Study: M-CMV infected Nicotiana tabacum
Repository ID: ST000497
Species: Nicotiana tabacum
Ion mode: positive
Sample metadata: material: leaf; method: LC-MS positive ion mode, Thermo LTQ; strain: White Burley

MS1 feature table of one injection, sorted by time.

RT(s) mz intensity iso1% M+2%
123 140.1 1.1e4 - -
124 188.1 4.0e4 - -
124 261.3 1.7e4 - -
124 440.8 1.5e4 - -
124 227.2 1.4e4 - -
124 160.2 1.3e4 - -
124 254.2 2.4e4 - -
124 526.8 1.1e4 43 -
125 100.1 1.7e4 - -
125 218.1 4.8e4 - -
125 128.1 1.6e4 - -
125 585.7 1.3e4 30 15
125 529.0 1.2e4 - -
126 257.3 3.2e4 - -
126 483.6 2.7e4 - -
126 293.4 2.1e4 - -
126 388.3 1.7e4 - -
126 310.2 1.5e4 - -
126 403.1 1.3e4 - -
126 366.1 1.0e4 - -
126 234.1 5.3e4 - -
126 341.1 4.4e4 28 -
126 461.1 4.1e4 30 -
126 238.2 1.6e4 - -
126 307.2 1.4e4 - -
126 214.2 1.2e4 - -
126 355.3 1.2e4 - -
126 162.2 2.9e4 - -
126 684.5 1.3e4 22 -
127 178.2 3.4e4 - -
127 445.3 1.2e4 - -
127 296.2 4.3e4 - -
127 235.2 2.9e4 - -
127 297.2 1.5e4 - -
128 203.1 4.9e4 - -
128 247.1 1.8e4 - -
128 303.5 1.2e4 - -
128 295.2 1.2e4 - -
128 176.1 1.1e4 - -
128 332.2 4.1e4 26 -
